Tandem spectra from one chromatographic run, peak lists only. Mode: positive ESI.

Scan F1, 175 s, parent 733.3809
"ProductMz","I"
"213.125","199"
"231.134","999"
"281.111","98"
"299.123","179"
"332.209","107"
"376.184","236"
"397.249","97"
"730.384","176"
"731.383","227"
"731.425","116"

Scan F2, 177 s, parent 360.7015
"ProductMz","I"
"86.095","766"
"116.071","889"
"120.080","554"
"129.101","419"
"213.126","436"
"215.124","436"
"217.133","339"
"245.133","737"
"359.158","516"
"360.703","999"

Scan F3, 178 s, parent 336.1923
"ProductMz","I"
"86.093","440"
"116.069","208"
"120.078","937"
"121.081","251"
"143.117","351"
"166.087","220"
"177.103","999"
"205.098","540"
"281.164","243"
"334.171","690"

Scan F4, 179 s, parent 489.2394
"ProductMz","I"
"86.095","666"
"116.069","905"
"120.080","729"
"199.110","999"
"209.097","540"
"229.158","565"
"340.134","905"
"344.190","540"
"487.248","823"
"489.238","716"

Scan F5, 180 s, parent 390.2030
"ProductMz","I"
"86.094","275"
"98.094","91"
"120.078","257"
"132.100","101"
"200.138","101"
"247.144","139"
"293.147","112"
"388.190","105"
"388.227","191"
"390.198","999"

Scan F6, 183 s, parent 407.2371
"ProductMz","I"
"87.099","198"
"120.080","454"
"143.087","198"
"191.086","737"
"215.139","231"
"219.082","447"
"298.201","999"
"299.205","207"
"389.234","198"
"405.201","236"

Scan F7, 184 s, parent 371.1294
"ProductMz","I"
"86.094","128"
"148.076","184"
"149.078","92"
"159.091","82"
"166.087","999"
"174.070","84"
"198.104","101"
"255.175","103"
"291.171","494"
"354.172","93"

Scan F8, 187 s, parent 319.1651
"ProductMz","I"
"120.082","251"
"180.103","353"
"222.110","407"
"240.090","151"
"241.099","178"
"283.109","239"
"301.122","145"
"302.129","151"
"303.172","235"
"319.163","999"

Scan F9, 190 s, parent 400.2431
"ProductMz","I"
"86.095","548"
"116.072","293"
"120.078","357"
"143.120","404"
"147.112","289"
"171.114","578"
"207.116","408"
"231.170","578"
"398.245","366"
"400.247","999"

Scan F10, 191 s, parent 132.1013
"ProductMz","I"
"86.094","999"
"90.051","71"
"99.004","45"
"113.963","136"
"114.963","52"
"132.102","724"

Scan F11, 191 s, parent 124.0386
"ProductMz","I"
"112.043","65"
"113.966","63"
"124.039","999"

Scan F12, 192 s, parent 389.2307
"ProductMz","I"
"86.096","478"
"120.080","999"
"180.099","280"
"181.104","406"
"191.119","284"
"192.121","273"
"219.116","460"
"293.183","341"
"303.169","259"
"389.234","381"

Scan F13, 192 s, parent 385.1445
"ProductMz","I"
"86.095","75"
"119.085","30"
"120.081","72"
"124.075","114"
"180.103","999"
"181.107","75"
"273.132","38"
"303.127","31"
"303.171","871"
"304.175","143"

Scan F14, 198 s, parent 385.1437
"ProductMz","I"
"116.069","48"
"120.081","37"
"124.075","88"
"180.102","704"
"181.106","68"
"245.130","32"
"273.126","33"
"303.171","999"
"304.176","153"
"383.214","32"

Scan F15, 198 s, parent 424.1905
"ProductMz","I"
"120.081","68"
"124.075","123"
"180.103","777"
"303.171","999"
"304.173","59"
"310.177","57"
"377.137","67"
"404.278","62"
"422.248","71"
"422.289","145"

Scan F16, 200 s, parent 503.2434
"ProductMz","I"
"86.096","145"
"110.070","112"
"120.079","109"
"179.052","92"
"227.113","124"
"229.162","139"
"243.079","133"
"485.236","184"
"486.240","139"
"503.246","999"

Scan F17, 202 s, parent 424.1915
"ProductMz","I"
"110.071","132"
"120.080","97"
"138.089","97"
"180.080","122"
"180.103","913"
"181.107","113"
"303.171","999"
"304.177","304"
"369.245","107"
"424.186","304"

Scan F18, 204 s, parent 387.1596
"ProductMz","I"
"120.080","71"
"126.092","48"
"180.103","999"
"181.106","106"
"205.058","26"
"305.188","310"
"306.192","90"
"331.205","35"
"370.164","34"
"385.176","54"

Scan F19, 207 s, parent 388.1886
"ProductMz","I"
"116.069","572"
"120.082","412"
"134.095","854"
"180.103","999"
"214.103","256"
"221.141","321"
"243.120","266"
"305.188","296"
"371.208","276"
"386.229","412"

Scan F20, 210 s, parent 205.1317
"ProductMz","I"
"109.098","94"
"112.023","76"
"125.984","50"
"169.076","110"
"173.005","60"
"178.120","142"
"180.037","73"
"186.997","102"
"191.023","58"
"205.133","999"

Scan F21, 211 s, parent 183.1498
"ProductMz","I"
"97.967","45"
"141.957","94"
"156.138","999"
"157.144","82"
"158.975","65"
"159.119","76"
"159.970","154"
"175.105","36"
"175.127","40"
"183.151","796"

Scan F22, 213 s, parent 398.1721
"ProductMz","I"
"116.071","49"
"209.108","70"
"213.125","340"
"214.127","65"
"227.117","999"
"228.121","141"
"255.114","427"
"283.108","398"
"396.248","44"
"398.173","609"

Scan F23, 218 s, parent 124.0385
"ProductMz","I"
"78.034","58"
"84.959","77"
"115.052","100"
"124.038","999"

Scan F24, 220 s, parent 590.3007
"ProductMz","I"
"86.095","116"
"203.122","248"
"213.125","999"
"214.129","110"
"215.139","103"
"229.154","81"
"360.196","93"
"587.828","100"
"588.289","85"
"590.304","799"

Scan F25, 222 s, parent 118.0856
"ProductMz","I"
"117.029","37"
"117.086","51"
"118.065","176"
"118.087","999"

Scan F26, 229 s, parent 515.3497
"ProductMz","I"
"87.097","30"
"120.082","54"
"197.137","27"
"210.141","42"
"213.122","55"
"311.204","27"
"470.329","175"
"471.329","43"
"512.338","29"
"515.347","999"

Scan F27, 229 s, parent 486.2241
"ProductMz","I"
"86.097","80"
"138.090","115"
"168.098","69"
"182.081","88"
"345.146","233"
"346.145","51"
"349.142","407"
"484.248","78"
"484.307","999"
"486.224","191"

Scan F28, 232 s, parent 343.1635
"ProductMz","I"
"130.088","60"
"183.094","43"
"184.007","43"
"193.084","49"
"202.121","114"
"230.121","90"
"286.959","40"
"298.164","41"
"341.258","49"
"343.165","999"

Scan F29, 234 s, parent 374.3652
"ProductMz","I"
"112.039","28"
"135.115","29"
"204.064","39"
"218.215","43"
"223.117","32"
"232.104","26"
"255.132","30"
"331.115","27"
"372.347","348"
"374.365","999"

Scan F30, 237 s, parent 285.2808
"ProductMz","I"
"125.081","139"
"153.125","163"
"165.079","196"
"240.939","151"
"249.198","130"
"257.253","999"
"258.261","159"
"264.152","167"
"275.257","310"
"285.281","946"

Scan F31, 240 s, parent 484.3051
"ProductMz","I"
"84.084","25"
"168.104","37"
"233.140","27"
"288.204","31"
"307.245","37"
"359.162","123"
"431.304","26"
"466.286","38"
"482.311","31"
"484.307","999"

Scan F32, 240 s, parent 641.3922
"ProductMz","I"
"120.078","309"
"159.089","210"
"185.167","277"
"333.271","288"
"345.145","217"
"500.247","210"
"627.359","263"
"628.367","256"
"639.382","416"
"641.401","999"

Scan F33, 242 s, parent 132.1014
"ProductMz","I"
"86.095","950"
"87.097","108"
"113.961","66"
"125.994","79"
"132.103","999"

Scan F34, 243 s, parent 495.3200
"ProductMz","I"
"104.052","63"
"136.078","73"
"147.116","72"
"184.076","101"
"184.137","78"
"213.125","999"
"214.126","115"
"312.197","116"
"347.125","70"
"493.262","92"

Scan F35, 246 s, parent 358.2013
"ProductMz","I"
"111.040","138"
"124.039","175"
"137.048","160"
"163.079","135"
"180.106","116"
"213.100","128"
"295.206","108"
"339.170","113"
"346.263","148"
"358.206","999"

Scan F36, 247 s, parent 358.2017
"ProductMz","I"
"116.071","233"
"121.101","229"
"126.086","255"
"129.070","252"
"137.047","192"
"161.099","259"
"189.114","226"
"265.257","229"
"277.213","204"
"358.205","999"

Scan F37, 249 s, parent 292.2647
"ProductMz","I"
"91.048","85"
"163.126","56"
"166.086","102"
"189.115","77"
"200.204","183"
"232.119","63"
"246.101","59"
"251.098","60"
"277.216","155"
"292.266","999"

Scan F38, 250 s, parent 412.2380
"ProductMz","I"
"143.072","208"
"179.147","365"
"260.130","197"
"277.215","272"
"279.235","856"
"280.239","276"
"295.227","999"
"359.208","354"
"369.142","211"
"394.247","344"

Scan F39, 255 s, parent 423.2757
"ProductMz","I"
"143.082","394"
"183.118","419"
"255.208","469"
"333.225","353"
"369.242","590"
"387.261","999"
"403.248","343"
"405.261","762"
"421.265","585"
"423.278","822"

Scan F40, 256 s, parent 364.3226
"ProductMz","I"
"254.247","56"
"255.252","36"
"256.270","49"
"270.249","53"
"271.131","36"
"272.259","90"
"319.198","36"
"326.665","36"
"362.309","154"
"364.325","999"

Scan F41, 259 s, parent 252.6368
"ProductMz","I"
"83.088","175"
"145.100","193"
"208.111","240"
"214.115","269"
"223.125","244"
"232.126","283"
"241.131","999"
"241.198","172"
"250.138","612"
"251.116","168"

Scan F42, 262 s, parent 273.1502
"ProductMz","I"
"205.105","253"
"214.113","265"
"223.119","999"
"232.122","552"
"241.129","578"
"250.135","421"
"259.135","336"
"262.146","693"
"271.116","253"
"271.149","525"

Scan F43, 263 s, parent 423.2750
"ProductMz","I"
"211.150","263"
"225.166","333"
"351.230","569"
"369.244","781"
"370.247","257"
"387.257","881"
"405.214","263"
"405.263","999"
"406.268","288"
"421.260","475"

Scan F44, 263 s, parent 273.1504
"ProductMz","I"
"79.051","340"
"119.084","401"
"145.099","363"
"183.111","379"
"185.054","515"
"214.113","999"
"223.118","500"
"249.125","416"
"262.145","515"
"271.149","454"

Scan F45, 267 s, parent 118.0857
"ProductMz","I"
"117.977","43"
"118.087","999"

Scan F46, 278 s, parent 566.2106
"ProductMz","I"
"409.204","207"
"411.221","139"
"427.218","403"
"445.228","566"
"447.247","113"
"525.186","273"
"527.194","170"
"543.197","999"
"544.196","258"
"545.206","257"

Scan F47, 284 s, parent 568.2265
"ProductMz","I"
"393.211","388"
"394.214","114"
"411.222","517"
"412.223","156"
"429.231","280"
"430.238","128"
"447.243","297"
"527.200","724"
"545.209","999"
"546.214","215"

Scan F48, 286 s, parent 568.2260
"ProductMz","I"
"393.213","162"
"411.223","372"
"412.226","156"
"429.232","238"
"447.243","193"
"448.251","82"
"527.199","575"
"528.203","159"
"545.209","999"
"546.212","161"

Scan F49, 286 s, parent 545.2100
"ProductMz","I"
"355.263","888"
"373.275","452"
"393.213","299"
"411.219","653"
"429.239","389"
"429.305","303"
"447.245","324"
"491.174","282"
"527.201","999"
"545.205","615"

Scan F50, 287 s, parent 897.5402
"ProductMz","I"
"355.266","999"
"356.268","292"
"371.258","106"
"373.275","961"
"374.277","238"
"389.272","93"
"391.285","114"
"407.278","136"
"799.569","193"
"800.575","89"

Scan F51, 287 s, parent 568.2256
"ProductMz","I"
"393.212","316"
"411.221","504"
"412.225","139"
"429.231","436"
"447.242","257"
"509.185","122"
"527.199","707"
"528.203","170"
"545.209","999"
"546.211","167"

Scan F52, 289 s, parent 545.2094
"ProductMz","I"
"213.169","240"
"355.268","995"
"373.282","271"
"393.212","335"
"411.219","560"
"429.235","479"
"429.302","646"
"525.159","393"
"527.200","922"
"545.215","999"

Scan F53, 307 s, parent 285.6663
"ProductMz","I"
"206.117","296"
"215.121","334"
"224.127","999"
"233.132","359"
"242.134","136"
"251.142","191"
"260.148","174"
"263.148","84"
"272.160","94"
"274.155","85"

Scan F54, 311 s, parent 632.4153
"ProductMz","I"
"337.253","222"
"355.266","969"
"356.267","319"
"373.272","554"
"374.278","144"
"429.232","388"
"447.243","635"
"465.257","579"
"466.253","139"
"632.416","999"

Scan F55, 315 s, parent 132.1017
"ProductMz","I"
"86.095","735"
"132.101","999"

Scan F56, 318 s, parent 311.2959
"ProductMz","I"
"81.068","450"
"85.100","242"
"121.099","247"
"135.117","198"
"153.168","228"
"245.223","277"
"260.132","252"
"265.252","351"
"269.143","257"
"311.298","999"

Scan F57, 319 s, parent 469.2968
"ProductMz","I"
"355.264","148"
"411.223","175"
"429.233","404"
"437.277","343"
"437.776","155"
"446.279","999"
"446.782","563"
"447.244","615"
"448.246","245"
"465.254","185"

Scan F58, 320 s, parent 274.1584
"ProductMz","I"
"113.965","304"
"195.139","169"
"202.118","193"
"224.124","999"
"233.129","198"
"243.111","164"
"254.141","174"
"255.167","241"
"263.153","265"
"272.156","381"

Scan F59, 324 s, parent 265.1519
"ProductMz","I"
"173.090","96"
"177.087","106"
"189.090","96"
"224.126","999"
"225.129","106"
"233.132","376"
"241.129","208"
"242.136","501"
"251.142","260"
"254.145","340"

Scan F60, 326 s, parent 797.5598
"ProductMz","I"
"353.247","372"
"354.250","107"
"355.256","105"
"371.260","999"
"372.262","151"
"373.278","241"
"387.253","72"
"389.272","372"
"390.269","66"
"391.207","67"

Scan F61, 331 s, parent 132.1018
"ProductMz","I"
"86.095","999"
"87.100","167"
"104.004","58"
"109.049","53"
"113.962","87"
"132.100","805"

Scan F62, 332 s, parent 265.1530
"ProductMz","I"
"206.115","262"
"215.122","854"
"223.119","530"
"224.123","950"
"232.123","885"
"233.129","999"
"241.131","570"
"242.137","657"
"251.143","355"
"254.150","358"

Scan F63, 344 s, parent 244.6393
"ProductMz","I"
"107.083","53"
"165.096","47"
"170.081","103"
"191.103","45"
"206.118","99"
"215.120","74"
"224.127","551"
"233.131","941"
"242.136","999"
"243.138","40"

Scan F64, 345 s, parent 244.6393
"ProductMz","I"
"81.068","112"
"145.099","59"
"197.115","47"
"197.130","49"
"203.057","51"
"206.113","119"
"215.122","240"
"224.126","546"
"233.132","999"
"242.136","998"

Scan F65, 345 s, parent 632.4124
"ProductMz","I"
"355.266","999"
"356.264","183"
"373.276","297"
"411.221","123"
"447.244","311"
"465.252","401"
"466.260","128"
"623.409","173"
"623.905","124"
"632.418","635"

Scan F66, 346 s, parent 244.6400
"ProductMz","I"
"170.081","123"
"179.089","87"
"183.089","140"
"189.083","66"
"206.113","73"
"215.124","190"
"224.128","423"
"233.130","943"
"242.098","86"
"242.137","999"

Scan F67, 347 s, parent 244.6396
"ProductMz","I"
"95.081","59"
"97.965","79"
"134.042","76"
"147.118","91"
"179.005","61"
"199.105","68"
"224.126","280"
"226.121","89"
"233.132","999"
"242.135","849"

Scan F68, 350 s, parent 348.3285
"ProductMz","I"
"91.053","58"
"165.169","16"
"256.266","224"
"257.272","23"
"273.211","19"
"297.242","17"
"315.227","21"
"329.270","22"
"346.219","16"
"348.328","999"

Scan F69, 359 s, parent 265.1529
"ProductMz","I"
"151.067","293"
"215.124","293"
"224.127","431"
"233.126","517"
"234.791","388"
"242.154","336"
"244.127","276"
"245.138","267"
"251.138","284"
"254.143","999"

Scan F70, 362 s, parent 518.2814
"ProductMz","I"
"395.229","180"
"413.240","389"
"431.252","473"
"432.248","222"
"449.259","495"
"450.269","165"
"465.258","235"
"467.271","352"
"468.273","282"
"495.262","999"

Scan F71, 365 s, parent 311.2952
"ProductMz","I"
"133.103","236"
"136.072","566"
"137.080","320"
"247.238","630"
"248.251","507"
"264.244","280"
"265.254","394"
"278.150","236"
"284.158","300"
"311.298","999"

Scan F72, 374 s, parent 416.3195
"ProductMz","I"
"133.101","97"
"135.118","115"
"147.115","121"
"161.131","161"
"181.124","77"
"215.181","104"
"247.170","84"
"357.280","999"
"358.283","271"
"375.291","175"

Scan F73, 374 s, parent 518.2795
"ProductMz","I"
"395.226","293"
"413.240","573"
"414.242","123"
"431.248","587"
"432.256","106"
"449.258","557"
"450.262","167"
"467.268","233"
"495.265","999"
"496.257","119"

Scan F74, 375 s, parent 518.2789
"ProductMz","I"
"395.229","189"
"413.238","370"
"431.248","290"
"449.257","370"
"450.253","72"
"467.271","353"
"477.259","117"
"495.263","999"
"496.266","195"
"518.276","77"

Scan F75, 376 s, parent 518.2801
"ProductMz","I"
"395.222","293"
"413.237","355"
"431.247","400"
"432.251","95"
"449.257","570"
"467.268","343"
"468.280","107"
"495.265","999"
"496.265","252"
"515.350","96"

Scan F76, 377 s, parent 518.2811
"ProductMz","I"
"395.224","181"
"413.237","393"
"414.237","145"
"431.246","538"
"432.246","109"
"449.259","536"
"450.259","97"
"467.271","378"
"495.266","999"
"496.271","128"

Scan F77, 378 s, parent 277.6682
"ProductMz","I"
"93.068","288"
"215.124","341"
"216.126","439"
"224.126","999"
"225.138","691"
"233.130","858"
"236.134","279"
"237.145","737"
"245.140","445"
"254.150","439"

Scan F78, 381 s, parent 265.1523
"ProductMz","I"
"105.069","530"
"167.104","500"
"194.075","666"
"216.075","560"
"223.107","545"
"233.135","802"
"234.126","454"
"236.140","575"
"245.141","999"
"252.126","484"

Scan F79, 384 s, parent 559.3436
"ProductMz","I"
"85.026","123"
"144.108","99"
"182.082","101"
"337.235","183"
"338.241","95"
"412.259","95"
"520.347","83"
"539.323","78"
"557.360","113"
"559.342","999"

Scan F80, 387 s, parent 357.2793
"ProductMz","I"
"121.102","85"
"135.115","139"
"147.119","194"
"159.115","76"
"175.149","78"
"189.167","81"
"215.178","89"
"275.204","71"
"355.265","587"
"357.282","999"

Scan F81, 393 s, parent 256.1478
"ProductMz","I"
"81.068","158"
"89.061","81"
"175.028","97"
"182.089","105"
"206.112","132"
"224.127","300"
"233.131","999"
"242.136","118"
"245.139","377"
"251.091","89"

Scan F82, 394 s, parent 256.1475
"ProductMz","I"
"120.910","128"
"197.112","215"
"206.117","221"
"215.122","274"
"224.126","579"
"232.123","167"
"233.133","999"
"239.150","137"
"242.140","221"
"245.142","158"

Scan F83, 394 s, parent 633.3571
"ProductMz","I"
"85.027","49"
"130.077","54"
"144.103","107"
"147.115","44"
"159.116","51"
"211.149","44"
"355.276","50"
"589.311","54"
"631.427","44"
"633.356","999"

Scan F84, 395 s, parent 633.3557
"ProductMz","I"
"93.065","42"
"119.083","43"
"151.107","39"
"159.116","39"
"435.259","39"
"489.290","39"
"585.881","34"
"593.368","38"
"631.394","63"
"633.358","999"

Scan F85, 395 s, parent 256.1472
"ProductMz","I"
"81.069","173"
"96.088","151"
"152.101","151"
"176.076","138"
"215.119","262"
"224.126","999"
"233.133","599"
"236.119","151"
"238.128","182"
"245.148","129"

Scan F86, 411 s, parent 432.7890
"ProductMz","I"
"357.280","912"
"358.284","251"
"395.227","218"
"403.268","301"
"412.275","999"
"412.777","353"
"413.239","396"
"421.282","769"
"421.782","285"
"431.249","588"

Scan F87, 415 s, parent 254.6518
"ProductMz","I"
"81.067","167"
"109.097","184"
"177.086","207"
"216.128","154"
"225.137","474"
"233.132","190"
"234.018","167"
"234.139","999"
"243.139","241"
"253.114","160"

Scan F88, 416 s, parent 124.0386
"ProductMz","I"
"123.052","116"
"124.039","999"
"124.082","194"

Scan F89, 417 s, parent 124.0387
"ProductMz","I"
"113.963","34"
"124.040","999"

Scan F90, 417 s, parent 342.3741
"ProductMz","I"
"83.085","24"
"100.976","25"
"184.209","26"
"186.223","82"
"197.788","25"
"200.198","36"
"267.183","35"
"340.261","30"
"340.359","999"
"342.373","619"

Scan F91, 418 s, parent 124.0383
"ProductMz","I"
"78.029","38"
"84.041","33"
"99.945","55"
"102.023","60"
"115.939","51"
"124.039","999"

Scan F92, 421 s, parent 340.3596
"ProductMz","I"
"95.086","39"
"185.145","38"
"186.221","69"
"200.204","55"
"297.174","39"
"321.186","299"
"321.250","47"
"322.187","47"
"324.222","46"
"340.359","999"

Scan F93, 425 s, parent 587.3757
"ProductMz","I"
"130.048","31"
"141.085","32"
"157.838","35"
"204.147","44"
"313.187","34"
"365.272","82"
"366.270","54"
"492.400","34"
"556.377","35"
"587.375","999"

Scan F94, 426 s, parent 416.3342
"ProductMz","I"
"85.027","236"
"118.089","212"
"119.086","999"
"147.115","256"
"159.114","468"
"215.177","320"
"256.215","246"
"331.216","226"
"397.314","463"
"398.314","266"

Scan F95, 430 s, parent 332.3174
"ProductMz","I"
"83.084","177"
"95.081","140"
"107.091","192"
"148.117","207"
"237.224","158"
"282.285","151"
"297.340","189"
"315.243","249"
"317.210","181"
"332.318","999"

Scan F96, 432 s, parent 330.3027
"ProductMz","I"
"95.085","144"
"255.235","75"
"265.264","61"
"271.220","74"
"283.281","68"
"293.208","93"
"296.290","61"
"311.301","84"
"315.239","183"
"330.302","999"

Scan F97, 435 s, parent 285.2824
"ProductMz","I"
"97.102","402"
"186.123","347"
"190.056","402"
"216.097","380"
"243.134","727"
"254.285","402"
"257.252","705"
"258.250","771"
"275.258","630"
"285.278","999"

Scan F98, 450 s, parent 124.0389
"ProductMz","I"
"82.051","54"
"124.040","999"

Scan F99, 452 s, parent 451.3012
"ProductMz","I"
"85.101","34"
"155.012","36"
"162.022","47"
"179.048","76"
"282.280","120"
"313.275","999"
"314.281","158"
"393.240","65"
"436.282","192"
"437.283","38"

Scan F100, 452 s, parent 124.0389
"ProductMz","I"
"84.959","87"
"124.039","999"

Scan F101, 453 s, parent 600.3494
"ProductMz","I"
"122.058","281"
"152.073","299"
"174.096","137"
"188.093","500"
"206.105","129"
"516.308","762"
"517.308","194"
"564.329","597"
"582.364","135"
"600.351","999"

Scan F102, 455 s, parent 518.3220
"ProductMz","I"
"104.107","348"
"146.983","120"
"180.109","62"
"313.270","160"
"459.250","609"
"460.242","70"
"482.337","91"
"515.318","148"
"515.817","69"
"518.325","999"

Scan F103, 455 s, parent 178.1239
"ProductMz","I"
"119.041","999"
"135.050","583"
"149.009","749"

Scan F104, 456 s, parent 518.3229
"ProductMz","I"
"104.105","359"
"146.982","105"
"313.274","48"
"459.251","558"
"460.248","93"
"500.335","97"
"515.321","183"
"515.819","88"
"516.342","56"
"518.325","999"

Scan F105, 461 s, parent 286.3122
"ProductMz","I"
"83.084","109"
"95.084","162"
"114.909","62"
"257.252","193"
"265.292","77"
"265.912","63"
"268.303","719"
"269.311","100"
"284.302","100"
"286.312","999"

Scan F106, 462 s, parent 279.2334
"ProductMz","I"
"121.102","190"
"123.118","124"
"136.929","124"
"137.092","138"
"144.111","133"
"163.078","152"
"173.054","143"
"184.081","138"
"244.052","157"
"279.234","999"

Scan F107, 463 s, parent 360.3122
"ProductMz","I"
"252.268","83"
"264.269","337"
"265.276","142"
"282.279","769"
"283.283","66"
"300.292","110"
"324.293","317"
"342.302","999"
"343.308","287"
"360.314","601"

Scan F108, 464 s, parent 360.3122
"ProductMz","I"
"102.053","79"
"264.271","289"
"265.253","92"
"282.281","472"
"283.284","94"
"300.291","81"
"324.291","231"
"342.302","999"
"343.304","228"
"360.314","812"

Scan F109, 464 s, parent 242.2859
"ProductMz","I"
"82.980","87"
"102.090","87"
"133.031","85"
"135.120","97"
"144.048","78"
"149.020","97"
"195.970","81"
"218.141","91"
"227.158","172"
"242.286","999"

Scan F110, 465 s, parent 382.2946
"ProductMz","I"
"114.055","34"
"123.126","33"
"135.118","58"
"161.135","43"
"250.848","35"
"350.109","33"
"367.264","51"
"367.334","63"
"368.225","35"
"382.292","999"

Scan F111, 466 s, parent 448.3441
"ProductMz","I"
"85.026","142"
"125.094","70"
"135.117","129"
"144.104","146"
"149.133","73"
"173.132","73"
"187.156","79"
"204.085","73"
"360.311","74"
"448.345","999"

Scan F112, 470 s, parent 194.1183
"ProductMz","I"
"113.943","70"
"133.103","77"
"135.043","199"
"147.971","52"
"164.986","55"
"185.053","83"
"194.121","999"

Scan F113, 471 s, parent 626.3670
"ProductMz","I"
"155.009","42"
"162.114","70"
"171.008","43"
"225.019","50"
"286.070","640"
"287.070","58"
"292.302","278"
"534.320","123"
"608.350","48"
"626.367","999"

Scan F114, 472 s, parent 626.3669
"ProductMz","I"
"155.010","105"
"211.038","55"
"286.070","630"
"287.070","52"
"292.301","185"
"534.317","140"
"535.319","57"
"542.318","69"
"608.356","81"
"626.366","999"

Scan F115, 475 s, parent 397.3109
"ProductMz","I"
"85.028","92"
"107.086","112"
"145.070","92"
"149.134","92"
"163.148","81"
"173.130","106"
"175.152","130"
"189.163","106"
"395.264","96"
"397.314","999"

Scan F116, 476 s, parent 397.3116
"ProductMz","I"
"147.116","149"
"149.133","124"
"175.153","170"
"201.162","144"
"217.196","121"
"299.168","113"
"317.173","116"
"381.311","113"
"395.277","175"
"397.306","999"

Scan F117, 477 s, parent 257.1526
"ProductMz","I"
"86.091","91"
"133.994","91"
"173.031","110"
"197.968","103"
"217.004","118"
"218.127","84"
"236.076","140"
"245.143","239"
"246.143","106"
"257.152","999"

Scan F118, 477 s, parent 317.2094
"ProductMz","I"
"97.104","108"
"189.038","58"
"245.230","78"
"260.138","91"
"275.703","60"
"285.294","62"
"301.261","80"
"315.204","75"
"315.235","64"
"317.212","999"

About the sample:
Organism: Mus musculus
Mass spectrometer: maXis
Preparation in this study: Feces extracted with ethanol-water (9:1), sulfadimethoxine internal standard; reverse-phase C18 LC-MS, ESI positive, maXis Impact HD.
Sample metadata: antibiotics: none; material: feces; time: 6 months; method: reverse phase C18, ESI positive, maXis Impact HD; treatment: high-fat diet; extract: ethanol-water (9:1); strain: C57Bl/6; genotype: Iga knockout; health: obese no IgA
Title: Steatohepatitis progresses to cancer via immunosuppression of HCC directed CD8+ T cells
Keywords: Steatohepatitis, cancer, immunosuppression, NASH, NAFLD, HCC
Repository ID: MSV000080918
